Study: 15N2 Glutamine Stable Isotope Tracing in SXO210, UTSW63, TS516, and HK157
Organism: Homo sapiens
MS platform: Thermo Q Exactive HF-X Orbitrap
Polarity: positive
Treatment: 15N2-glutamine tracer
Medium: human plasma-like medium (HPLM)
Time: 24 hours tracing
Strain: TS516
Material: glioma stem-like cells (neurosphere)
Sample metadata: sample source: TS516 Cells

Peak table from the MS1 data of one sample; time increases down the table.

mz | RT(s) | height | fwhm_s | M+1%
250.177 | 205 | 2.2e4 | 67 | -
232.065 | 206 | 1.5e5 | 194 | -
227.211 | 206 | 2.6e4 | 28 | -
83.074 | 206 | 2.2e4 | 64 | -
717.523 | 206 | 2.1e4 | 7 | -
79.989 | 207 | 1.9e5 | 62 | -
105.042 | 207 | 8.1e4 | 26 | -
148.096 | 207 | 2.5e4 | 18 | -
159.112 | 207 | 2.2e4 | 9 | -
156.076 | 207 | 2.1e4 | 23 | -
202.180 | 207 | 2.1e4 | 20 | -
261.188 | 209 | 2.1e4 | 32 | -
117.102 | 210 | 9.5e4 | 132 | -
72.081 | 210 | 4.0e4 | 115 | -
251.991 | 210 | 3.1e4 | 47 | -
247.033 | 210 | 2.3e4 | 70 | -
131.081 | 211 | 2.3e5 | 122 | -
384.234 | 211 | 3.1e4 | 48 | -
190.053 | 211 | 2.3e4 | 16 | -
212.087 | 211 | 2.3e4 | 7 | -
297.153 | 211 | 2.2e4 | 16 | -
285.093 | 211 | 2.2e4 | 77 | -
164.091 | 212 | 1.3e5 | 19 | -
212.102 | 212 | 2.9e4 | 14 | -
212.037 | 212 | 2.2e4 | 28 | -
116.143 | 213 | 6.8e4 | 86 | -
146.081 | 213 | 6.1e4 | 19 | -
167.078 | 213 | 5.2e4 | 88 | -
173.078 | 213 | 3.1e4 | 9 | -
103.131 | 213 | 2.1e4 | 34 | -
145.097 | 214 | 3.9e4 | 48 | -
166.097 | 216 | 2.5e4 | 8 | -
162.058 | 216 | 2.2e4 | 20 | -
252.108 | 217 | 7.1e4 | 22 | -
212.089 | 217 | 2.3e4 | 7 | -
150.026 | 217 | 2.1e4 | 47 | -
76.058 | 218 | 4.7e4 | 62 | -
225.962 | 218 | 3.0e4 | 33 | -
112.895 | 220 | 2.3e5 | 137 | -
141.912 | 220 | 2.3e4 | 28 | -
169.037 | 222 | 6.6e4 | 53 | -
260.185 | 223 | 1.4e5 | 32 | -
257.099 | 223 | 6.0e4 | 8 | -
326.231 | 223 | 4.3e4 | 16 | -
213.941 | 223 | 3.7e4 | 61 | -
273.072 | 223 | 3.1e4 | 8 | -
184.133 | 223 | 3.1e4 | 7 | -
153.138 | 223 | 2.3e4 | 8 | -
171.112 | 224 | 2.9e5 | 5 | -
139.914 | 224 | 1.6e5 | 137 | -
200.237 | 224 | 3.6e4 | 25 | -
217.106 | 224 | 3.4e4 | 11 | -
156.138 | 225 | 2.6e4 | 14 | -
212.089 | 225 | 2.5e4 | 8 | -
360.361 | 225 | 2.4e4 | 8 | -
173.080 | 225 | 2.1e4 | 5 | -
198.185 | 226 | 2.2e4 | 50 | -
224.851 | 227 | 3.3e4 | 25 | -
245.112 | 229 | 6.2e4 | 20 | -
240.881 | 230 | 2.9e4 | 7 | -
200.967 | 231 | 3.0e4 | 74 | -
96.927 | 232 | 2.4e4 | 38 | -
672.405 | 233 | 2.2e4 | 25 | -
123.055 | 234 | 1.9e5 | 105 | -
137.045 | 234 | 5.8e4 | 24 | -
405.198 | 234 | 2.6e4 | 48 | -
266.172 | 236 | 3.8e4 | 35 | -
171.112 | 237 | 3.0e5 | 14 | -
216.941 | 237 | 2.4e4 | 43 | -
584.354 | 239 | 2.2e4 | 16 | -
74.060 | 242 | 6.0e4 | 13 | -
473.266 | 242 | 2.6e4 | 15 | -
297.082 | 242 | 2.3e4 | 27 | -
289.174 | 242 | 2.1e4 | 16 | -
174.112 | 244 | 3.9e4 | 12 | -
209.988 | 244 | 2.7e4 | 21 | -
475.282 | 244 | 2.5e4 | 8 | -
606.367 | 244 | 2.3e4 | 25 | -
215.125 | 244 | 2.3e4 | 21 | -
226.143 | 244 | 2.2e4 | 6 | -
148.096 | 245 | 1.5e5 | 9 | -
226.190 | 245 | 1.1e5 | 180 | -
100.112 | 245 | 9.4e4 | 15 | -
97.076 | 245 | 6.9e4 | 43 | -
176.037 | 245 | 3.9e4 | 13 | -
164.091 | 246 | 4.0e4 | 12 | -
118.125 | 246 | 4.0e4 | 6 | -
118.098 | 246 | 3.9e4 | 13 | -
75.043 | 246 | 3.0e4 | 52 | -
118.120 | 246 | 2.9e4 | 6 | -
314.179 | 246 | 2.2e4 | 12 | -
248.034 | 247 | 3.8e4 | 8 | -
246.175 | 249 | 1.3e5 | 7 | -
75.067 | 249 | 2.6e4 | 32 | -
372.100 | 249 | 2.4e4 | 13 | -
210.079 | 250 | 9.0e4 | 70 | -
246.241 | 250 | 6.8e4 | 11 | -
232.059 | 250 | 3.1e4 | 42 | -
304.211 | 250 | 2.4e4 | 8 | -
187.096 | 251 | 5.6e4 | 15 | -
115.086 | 251 | 2.8e4 | 14 | -
129.102 | 251 | 2.7e4 | 13 | -
172.975 | 251 | 2.6e4 | 21 | -
85.028 | 252 | 1.4e5 | 14 | -
140.985 | 252 | 4.9e4 | 47 | -
239.175 | 252 | 4.3e4 | 21 | -
206.066 | 252 | 3.3e4 | 42 | -
144.065 | 252 | 3.1e4 | 21 | -
197.967 | 253 | 6.0e4 | 102 | -
144.101 | 253 | 2.4e4 | 22 | -
322.077 | 253 | 2.2e4 | 53 | -
297.082 | 253 | 2.2e4 | 8 | -
704.520 | 253 | 2.1e4 | 18 | -
123.079 | 254 | 5.8e4 | 35 | -
246.243 | 254 | 4.8e4 | 12 | -
261.126 | 254 | 3.3e4 | 8 | -
246.178 | 256 | 5.9e4 | 14 | -
118.065 | 256 | 3.1e4 | 14 | -
212.101 | 257 | 2.5e4 | 27 | -
96.922 | 258 | 2.2e5 | 164 | -
657.232 | 258 | 3.7e4 | 19 | -
80.954 | 258 | 2.2e4 | 8 | -
169.133 | 259 | 3.4e4 | 8 | -
93.021 | 259 | 3.3e4 | 53 | -
88.021 | 259 | 3.1e4 | 23 | -
208.934 | 260 | 3.2e4 | 20 | -
212.038 | 260 | 2.2e4 | 49 | -
369.691 | 260 | 2.1e4 | 7 | -
202.216 | 261 | 3.1e4 | 39 | -
223.080 | 261 | 3.1e4 | 29 | -
116.027 | 261 | 2.6e4 | 33 | -
159.112 | 261 | 2.6e4 | 33 | -
322.909 | 261 | 2.4e4 | 15 | -
244.153 | 263 | 6.1e4 | 12 | -
156.076 | 263 | 3.1e4 | 8 | -
211.136 | 263 | 3.1e4 | 51 | -
158.173 | 263 | 2.9e4 | 8 | -
262.936 | 263 | 2.9e4 | 15 | -
150.112 | 264 | 2.7e5 | 17 | -
186.123 | 264 | 1.1e5 | 80 | -
224.848 | 264 | 8.0e4 | 9 | -
136.032 | 264 | 5.2e4 | 14 | -
377.144 | 264 | 5.1e4 | 14 | -
311.113 | 264 | 3.7e4 | 7 | -
277.190 | 264 | 3.5e4 | 50 | -
149.059 | 264 | 3.2e4 | 13 | -
268.097 | 265 | 2.4e5 | 8 | -
268.128 | 265 | 1.0e5 | 9 | -
268.079 | 265 | 8.1e4 | 12 | -
116.107 | 265 | 3.8e4 | 24 | -
246.890 | 265 | 2.7e4 | 9 | -
314.146 | 265 | 2.3e4 | 16 | -
372.076 | 266 | 1.3e5 | 12 | -
137.058 | 266 | 1.1e5 | 10 | -
294.099 | 266 | 6.7e4 | 10 | -
119.035 | 266 | 5.7e4 | 13 | -
235.080 | 266 | 4.5e4 | 28 | -
250.024 | 266 | 3.5e4 | 14 | -
98.060 | 266 | 3.4e4 | 21 | -
262.863 | 266 | 2.8e4 | 16 | -
86.096 | 267 | 3.3e5 | 25 | -
312.109 | 267 | 1.1e5 | 13 | -
98.919 | 267 | 6.6e4 | 61 | -
371.080 | 267 | 5.4e4 | 5 | -
257.999 | 267 | 5.3e4 | 28 | -
498.157 | 267 | 3.4e4 | 9 | -
146.925 | 267 | 2.1e4 | 8 | -
185.164 | 268 | 1.3e5 | 29 | -
114.892 | 268 | 6.8e4 | 8 | -
262.110 | 268 | 5.3e4 | 10 | -
166.086 | 268 | 4.4e4 | 20 | -
72.044 | 268 | 3.9e4 | 17 | -
606.367 | 268 | 3.6e4 | 14 | -
650.394 | 268 | 2.6e4 | 15 | -
160.096 | 268 | 2.5e4 | 29 | -
204.044 | 268 | 2.4e4 | 12 | -
313.115 | 270 | 3.2e5 | 9 | 15
178.122 | 270 | 1.5e5 | 62 | -
268.020 | 270 | 1.3e5 | 13 | -
335.097 | 270 | 1.2e5 | 9 | -
130.050 | 270 | 8.4e4 | 13 | -
90.074 | 270 | 5.8e4 | 14 | -
82.052 | 270 | 5.6e4 | 12 | -
351.071 | 270 | 5.2e4 | 6 | -
232.126 | 270 | 2.5e4 | 7 | -
152.107 | 270 | 2.2e4 | 9 | -
254.047 | 271 | 7.3e4 | 68 | -
232.173 | 271 | 6.8e4 | 9 | -
111.080 | 271 | 6.6e4 | 8 | -
232.134 | 271 | 6.3e4 | 10 | -
276.983 | 271 | 5.3e4 | 7 | -
357.691 | 271 | 5.3e4 | 9 | -
178.035 | 271 | 3.2e4 | 19 | -
182.190 | 271 | 3.1e4 | 36 | -
192.138 | 271 | 2.3e4 | 29 | -
148.042 | 272 | 2.9e5 | 8 | -
84.044 | 272 | 1.5e5 | 14 | -
176.037 | 272 | 9.0e4 | 6 | -
107.085 | 272 | 5.1e4 | 14 | -
258.108 | 272 | 4.9e4 | 9 | -
